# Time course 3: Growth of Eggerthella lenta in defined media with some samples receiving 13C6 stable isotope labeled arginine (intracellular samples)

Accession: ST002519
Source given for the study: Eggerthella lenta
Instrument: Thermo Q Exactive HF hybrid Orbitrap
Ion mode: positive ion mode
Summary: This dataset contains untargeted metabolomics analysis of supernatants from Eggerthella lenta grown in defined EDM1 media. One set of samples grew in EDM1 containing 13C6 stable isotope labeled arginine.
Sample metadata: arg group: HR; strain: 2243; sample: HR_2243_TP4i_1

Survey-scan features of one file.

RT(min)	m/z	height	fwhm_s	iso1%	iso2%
2.69	292.904	8.1e4	5	-	-
2.70	333.931	7.7e4	5	-	-
2.70	440.835	5.6e4	5	-	-
2.70	335.931	4.5e4	6	-	-
2.71	214.064	1.1e5	6	-	-
2.72	214.032	2.9e5	22	-	-
2.72	438.835	1.5e5	5	-	-
2.72	74.094	1.4e5	11	-	-
2.72	100.510	9.2e4	26	-	-
2.72	178.975	6.4e4	8	-	-
2.72	140.967	5.4e4	12	-	-
2.72	218.091	4.8e4	10	-	-
2.72	213.975	4.1e4	24	-	-
2.73	357.348	3.6e5	5	31	-
2.73	200.237	1.4e5	8	-	-
2.73	196.219	6.8e4	13	-	-
2.73	206.067	4.5e4	8	-	-
2.73	198.160	4.3e4	4	-	-
2.74	99.969	7.2e4	9	-	-
2.75	182.191	2.4e5	7	-	-
2.75	157.170	6.3e4	16	-	-
2.76	125.090	5.3e4	59	-	-
2.77	214.036	1.6e5	7	-	-
2.77	93.074	7.1e4	5	-	-
2.77	183.033	4.9e4	13	-	-
2.79	431.824	4.2e4	8	-	-
2.80	176.074	1.8e5	13	-	-
2.80	215.105	9.7e4	6	-	-
2.80	144.988	9.1e4	16	-	-
2.80	99.014	7.9e4	4	-	-
2.80	197.002	7.7e4	9	-	-
2.80	182.998	7.0e4	8	-	-
2.80	164.074	4.3e4	3	-	-
2.81	196.180	2.1e5	89	-	-
2.81	167.090	6.3e4	63	-	-
2.81	231.130	6.0e4	6	-	-
2.81	201.976	6.0e4	28	-	-
2.81	405.824	4.7e4	7	-	-
2.81	112.087	4.3e4	31	-	-
2.82	299.306	5.0e5	5	24	-
2.82	144.989	7.9e4	18	-	-
2.82	449.814	5.0e4	41	-	-
2.82	272.186	4.6e4	9	-	-
2.83	146.118	1.6e5	5	-	-
2.83	197.168	9.7e4	23	-	-
2.83	214.060	9.6e4	5	-	-
2.83	184.540	4.3e4	4	-	-
2.83	152.107	4.1e4	4	-	-
2.84	400.823	4.9e4	9	-	-
2.85	198.177	2.7e5	11	-	-
2.85	196.159	2.2e5	80	-	-
2.85	141.952	2.2e5	29	-	-
2.85	182.976	1.9e5	33	-	-
2.85	214.119	1.0e5	6	-	-
2.85	230.248	7.0e4	6	-	-
2.85	219.048	6.2e4	52	-	-
2.85	194.118	5.8e4	40	-	-
2.85	435.820	4.9e4	59	-	-
2.85	117.110	4.8e4	9	-	-
2.85	215.035	4.2e4	17	-	-
2.85	181.170	4.1e4	23	-	-
2.86	196.156	9.8e4	23	-	-
2.86	214.125	7.6e4	12	-	-
2.86	99.014	6.6e4	4	-	-
2.86	114.935	4.4e4	18	-	-
2.87	214.050	6.0e4	5	-	-
2.88	214.145	2.7e5	4	-	-
2.88	159.027	4.2e4	27	-	-
2.89	115.964	1.0e5	16	-	-
2.89	136.112	8.6e4	7	-	-
2.89	438.379	5.7e4	20	-	-
2.89	214.053	5.3e4	10	-	-
2.89	198.160	4.9e4	16	-	-
2.89	258.886	4.6e4	5	-	-
2.89	103.131	4.3e4	4	-	-
2.91	214.071	3.0e5	9	-	-
2.91	214.149	2.7e5	3	-	-
2.91	140.967	5.1e4	6	-	-
2.91	241.228	4.8e4	22	-	-
2.91	182.942	4.5e4	8	-	-
2.92	218.212	1.3e5	15	-	-
2.92	99.969	7.3e4	16	-	-
2.93	214.972	1.5e5	9	-	-
2.93	214.064	1.3e5	9	-	-
2.93	246.243	6.2e4	15	-	-
2.93	144.977	6.1e4	5	-	-
2.93	184.134	6.1e4	22	-	-
2.93	196.187	5.9e4	11	-	-
2.93	431.824	5.3e4	41	-	-
2.93	223.054	5.2e4	30	-	-
2.93	196.145	4.2e4	7	-	-
2.94	214.145	2.1e5	3	-	-
2.94	214.029	2.0e5	7	-	-
2.94	233.122	4.7e4	15	-	-
2.95	214.977	9.8e4	11	-	-
2.95	213.207	8.2e4	6	-	-
2.95	184.540	4.4e4	9	-	-
2.96	215.105	8.4e4	5	-	-
2.96	99.014	5.5e4	5	-	-
2.96	154.123	4.3e4	23	-	-
2.97	180.138	5.3e4	9	-	-
2.97	184.181	4.6e4	48	-	-
2.97	182.154	4.1e4	40	-	-
2.98	117.074	4.8e4	55	-	-
2.98	213.974	4.1e4	15	-	-
2.99	73.076	3.5e5	55	-	-
2.99	214.148	2.8e5	5	-	-
2.99	234.115	7.7e4	49	-	-
2.99	156.139	5.3e4	22	-	-
2.99	183.032	5.0e4	12	-	-
2.99	187.981	4.7e4	8	-	-
3.00	214.067	1.6e5	11	-	-
3.01	214.136	4.9e4	13	-	-
3.02	103.087	1.9e5	150	-	-
3.02	198.195	8.2e4	11	-	-
3.02	137.108	6.1e4	13	-	-
3.02	177.980	4.2e4	10	-	-
3.03	146.118	1.2e5	6	-	-
3.03	158.024	8.7e4	7	-	-
3.03	318.264	6.1e4	14	-	-
3.04	198.177	3.0e5	6	-	-
3.04	214.047	6.1e4	7	-	-
3.04	140.967	4.7e4	5	-	-
3.04	237.232	4.5e4	5	-	-
3.05	83.060	1.4e5	8	-	-
3.05	215.105	9.1e4	7	-	-
3.05	78.042	4.9e4	26	-	-
3.05	371.316	4.8e4	11	-	-
3.05	215.035	4.4e4	5	-	-
3.06	183.001	4.9e4	18	-	-
3.06	196.150	4.3e4	8	-	-
3.07	99.014	5.9e4	5	-	-
3.07	228.008	4.6e4	7	-	-
3.08	214.029	1.9e5	5	-	-
3.08	300.199	1.3e5	5	-	-
3.08	198.196	8.3e4	5	-	-
3.09	138.098	1.3e5	13	-	-
3.09	89.079	5.6e4	84	-	-
3.09	434.821	5.0e4	10	-	-
3.09	196.218	4.9e4	4	-	-
3.09	599.390	4.5e4	4	-	-
3.10	197.168	1.0e5	8	-	-
3.11	198.177	2.8e5	7	-	-
3.11	141.989	6.4e4	20	-	-
3.11	405.824	5.8e4	46	-	-
3.11	164.107	5.5e4	69	-	-
3.11	138.082	5.5e4	14	-	-
3.11	140.967	5.1e4	6	-	-
3.12	196.161	2.7e5	4	-	-
3.12	214.146	2.5e5	7	-	-
3.12	183.030	5.5e4	8	-	-
3.13	74.085	5.5e4	3	-	-
3.14	272.186	9.1e4	5	-	-
3.14	214.125	6.3e4	16	-	-
3.14	198.160	5.0e4	5	-	-
3.14	179.064	4.5e4	52	-	-
3.15	118.123	2.4e5	7	-	-
3.15	176.074	1.8e5	21	-	-
3.16	214.070	3.3e5	9	-	-
3.16	214.033	2.9e5	13	11	-
3.16	214.112	2.3e5	5	-	-
3.16	240.233	1.2e5	5	-	-
3.16	196.184	9.4e4	34	-	-
3.16	196.190	5.7e4	7	-	-
3.16	371.316	5.5e4	6	-	-
3.17	75.100	6.5e5	2	-	-
3.17	99.014	5.5e4	7	-	-
3.18	110.020	3.8e5	19	-	-
3.18	202.090	7.1e4	10	-	-
3.18	182.998	7.0e4	23	-	-
3.18	106.050	4.4e4	40	-	-
3.19	196.178	2.1e5	22	-	-
3.19	182.993	1.9e5	7	-	-
3.19	96.961	1.4e5	26	-	-
3.19	83.060	1.4e5	11	-	-
3.19	192.160	8.0e4	7	-	-
3.19	233.122	5.6e4	22	-	-
3.20	60.045	5.3e5	47	-	-
3.21	184.989	9.2e4	22	-	-
3.21	196.220	7.9e4	34	-	-
3.21	144.976	7.6e4	15	-	-
3.21	404.817	5.0e4	48	-	-
3.21	110.522	5.0e4	18	-	-
3.21	404.301	4.8e4	16	-	-
3.21	304.285	4.8e4	12	-	-
3.22	139.089	7.7e4	6	-	-
3.23	187.144	2.8e5	7	-	-
3.23	138.061	5.4e4	15	-	-
3.23	366.798	5.3e4	5	-	-
3.23	139.098	5.0e4	12	-	-
3.24	214.029	2.1e5	14	-	-
3.24	214.064	1.3e5	8	-	-
3.24	140.967	5.3e4	4	-	-
3.24	142.000	4.9e4	72	-	-
3.24	213.975	4.8e4	11	-	-
3.24	99.014	4.5e4	9	-	-
3.25	313.929	5.0e4	14	-	-
3.25	438.379	4.9e4	24	-	-
3.26	214.052	6.2e4	7	-	-
3.27	160.133	2.6e5	8	-	-
3.27	214.067	2.0e5	10	-	-
3.27	214.036	1.7e5	5	-	-
3.27	214.119	1.0e5	15	-	-
3.27	214.976	6.9e4	5	-	-
3.27	214.131	5.7e4	11	-	-
3.27	214.044	5.2e4	15	-	-
3.27	196.187	5.0e4	9	-	-
3.28	213.208	6.0e4	5	-	-
3.28	140.967	5.6e4	5	-	-
3.29	196.161	1.9e5	4	-	-
3.29	215.105	9.7e4	7	-	-
3.30	208.154	1.4e5	24	-	-
3.30	184.169	5.6e4	18	-	-
3.30	219.048	5.0e4	25	-	-
3.30	407.823	4.5e4	38	-	-
3.32	198.177	2.5e5	11	-	-
3.32	198.196	9.1e4	12	-	-
3.32	460.270	6.1e4	52	-	-
3.32	99.014	5.5e4	7	-	-
3.32	142.159	4.7e4	15	-	-
3.34	155.155	4.3e4	15	-	-
3.34	158.020	4.2e4	6	-	-
3.36	214.060	1.0e5	6	-	-
3.36	237.006	7.2e4	5	-	-
3.37	214.126	6.2e4	7	-	-
3.38	214.037	1.1e5	8	-	-
3.38	214.123	7.7e4	13	-	-
3.38	231.130	5.9e4	6	-	-
3.40	99.014	7.2e4	5	-	-
3.40	219.113	6.2e4	5	-	-
3.40	183.030	5.4e4	21	-	-
3.40	400.822	5.2e4	38	-	-
3.41	200.075	4.8e4	44	-	-
3.42	170.081	1.4e5	27	-	-
3.42	197.168	9.3e4	16	-	-
3.42	141.970	5.4e4	43	-	-
3.42	78.042	5.1e4	17	-	-
3.43	214.148	2.9e5	16	-	-
3.43	141.954	1.7e5	17	-	-
3.43	214.972	1.5e5	4	-	-
3.43	213.212	1.4e5	6	-	-
3.43	200.164	1.2e5	16	-	-
3.43	196.155	9.4e4	5	-	-
3.43	215.105	9.2e4	7	-	-
3.43	214.056	4.9e4	4	-	-
3.43	195.400	4.2e4	5	-	-
3.44	184.989	9.3e4	10	-	-
3.44	198.196	7.7e4	5	-	-
3.44	213.207	7.6e4	5	-	-
3.44	182.940	5.1e4	24	-	-
3.44	238.227	5.1e4	11	-	-
3.44	140.967	4.8e4	7	-	-
3.44	154.123	4.7e4	65	-	-
3.44	246.243	4.6e4	3	-	-
3.44	183.032	4.5e4	12	-	-
3.44	214.204	4.3e4	7	-	-
3.45	146.096	4.1e4	15	-	-
3.46	98.512	7.1e5	6	-	-
3.46	142.086	6.4e5	211	10	-
3.46	140.967	4.3e4	2	-	-
3.47	300.199	2.6e5	7	35	-
3.47	214.978	8.0e4	6	-	-
3.49	599.390	4.9e4	7	-	-
3.49	99.969	4.4e4	7	-	-
3.50	198.177	2.7e5	6	-	-
3.50	238.123	2.4e5	8	17	-
3.50	125.107	2.2e5	21	-	-
3.50	160.973	1.0e5	37	-	-
3.50	197.168	9.5e4	11	-	-
3.50	214.119	8.1e4	9	-	-
3.50	140.144	6.5e4	10	-	-
3.50	464.723	5.3e4	63	-	-
3.50	313.143	4.6e4	46	-	-
3.50	241.228	4.3e4	8	-	-
3.51	77.039	6.2e5	43	-	-
3.51	215.105	9.2e4	5	-	-
3.51	355.877	5.1e4	19	-	-
3.51	218.091	5.0e4	49	-	-
3.51	230.248	4.9e4	32	-	-
3.51	157.170	4.5e4	10	-	-
3.52	192.102	2.4e5	202	-	-
3.52	165.114	4.6e4	29	-	-
3.52	77.999	4.6e4	24	-	-
3.52	177.980	4.4e4	51	-	-
3.52	214.204	4.4e4	17	-	-
3.52	214.211	4.1e4	21	-	-
3.53	214.044	4.8e4	8	-	-
3.54	110.522	4.3e4	5	-	-
3.57	244.867	4.4e4	12	-	-
3.60	198.177	2.8e5	6	-	-
3.60	181.134	6.2e4	51	-	-
3.60	214.058	6.0e4	3	-	-
3.60	198.160	4.8e4	9	-	-
3.60	313.144	4.7e4	6	-	-
3.60	211.200	4.4e4	5	-	-
3.62	88.112	2.9e5	12	-	-
3.63	156.138	7.3e5	15	-	-
3.63	187.985	6.2e4	41	-	-
3.64	77.039	5.8e5	9	-	-
3.64	137.108	1.1e5	12	-	-
3.64	198.196	8.2e4	5	-	-
3.64	214.978	6.4e4	11	-	-
3.64	213.974	4.9e4	6	-	-
3.65	215.105	9.6e4	8	-	-
3.65	197.168	8.2e4	21	-	-
3.66	214.151	1.7e5	7	-	-
3.66	253.192	1.5e5	7	-	-
3.66	196.119	7.7e4	31	-	-
3.66	157.142	7.5e4	7	-	-
3.66	316.212	7.5e4	5	-	-
3.66	214.124	7.2e4	7	-	-
3.66	338.342	5.7e4	22	-	-
3.66	449.814	4.5e4	18	-	-
3.67	197.168	9.5e4	16	-	-
3.67	196.187	6.0e4	9	-	-
3.67	206.067	4.2e4	19	-	-
3.69	198.195	8.0e4	9	-	-
3.69	99.014	7.4e4	7	-	-
3.69	78.042	5.4e4	26	-	-
3.69	234.115	4.7e4	22	-	-
3.69	210.185	4.3e4	10	-	-
3.70	214.028	1.3e5	4	-	-
3.70	183.001	4.7e4	8	-	-
3.70	277.860	4.4e4	30	-	-
3.73	214.070	2.4e5	3	-	-
3.73	214.142	9.3e4	5	-	-
3.73	176.144	4.7e4	20	-	-
3.73	99.969	4.6e4	17	-	-
3.73	140.967	4.5e4	15	-	-
3.74	73.076	3.4e5	13	-	-
3.74	198.177	2.7e5	7	-	-
3.74	213.980	1.9e5	7	-	-
3.75	359.910	8.1e4	7	-	-
3.76	201.976	5.5e4	47	-	-
3.76	223.054	4.9e4	24	-	-
3.77	214.116	1.2e5	14	-	-
3.77	255.006	9.0e4	7	-	-
3.78	214.112	2.4e5	24	-	-
3.78	214.049	5.6e4	11	-	-
3.78	146.154	5.1e4	6	-	-
3.78	196.190	4.6e4	9	-	-
3.78	230.248	4.3e4	9	-	-
3.79	214.133	5.4e4	3	-	-
3.79	459.835	4.2e4	7	-	-
3.80	196.184	8.6e4	19	-	-
3.80	184.989	7.1e4	4	-	-
3.83	320.280	5.2e4	17	-	-
3.83	400.822	4.2e4	44	-	-
3.84	77.039	5.8e5	12	-	-
3.84	214.032	2.7e5	12	-	-
3.84	140.967	5.4e4	11	-	-
3.84	99.969	4.5e4	10	-	-
3.86	243.207	1.0e5	8	-	-
3.87	214.145	2.6e5	5	-	-
3.89	214.029	2.2e5	7	-	-
3.89	108.518	6.6e4	15	-	-
3.90	233.122	6.0e4	34	-	-
3.90	159.027	5.9e4	29	-	-
3.90	182.939	5.3e4	6	-	-
3.90	246.243	4.6e4	13	-	-
3.90	193.170	4.2e4	39	-	-
3.90	464.723	4.1e4	17	-	-
3.90	198.177	3.1e5	11	-	-
3.90	160.133	1.0e5	9	-	-
3.90	198.196	8.2e4	5	-	-
3.90	213.208	6.9e4	7	-	-
3.90	214.977	6.6e4	7	-	-
3.90	371.316	4.1e4	36	-	-
3.91	214.071	3.1e5	21	-	-
3.91	196.153	8.2e4	12	-	-
3.91	196.221	7.4e4	20	-	-
3.91	231.103	5.0e4	6	-	-
3.91	462.147	4.8e4	6	-	-
3.91	214.204	4.7e4	17	-	-
3.91	196.145	4.6e4	6	-	-
3.91	182.154	4.5e4	35	-	-
3.91	436.819	4.2e4	17	-	-
3.93	214.055	9.3e4	8	-	-
3.93	214.060	8.5e4	8	-	-
3.93	304.285	4.8e4	18	-	-
3.93	277.860	4.7e4	15	-	-
3.93	273.254	4.3e4	12	-	-
3.94	74.099	1.2e5	8	-	-
3.94	214.123	7.2e4	6	-	-
3.95	214.149	2.9e5	27	-	-
3.95	331.916	8.4e4	27	-	-
3.95	184.989	7.7e4	11	-	-
3.95	74.108	5.6e4	12	-	-
3.96	196.160	2.6e5	70	-	-
3.96	166.098	1.4e5	145	-	-
3.96	112.112	9.2e4	63	-	-
3.96	183.030	6.0e4	17	-	-
3.96	196.097	5.8e4	5	-	-
3.97	140.107	3.6e5	9	-	-
3.97	196.159	2.2e5	25	-	-
3.97	115.964	8.7e4	41	-	-
3.97	165.114	4.5e4	24	-	-
3.98	162.059	2.0e5	41	-	-
3.98	197.168	9.7e4	6	-	-
3.98	183.985	9.1e4	8	-	-
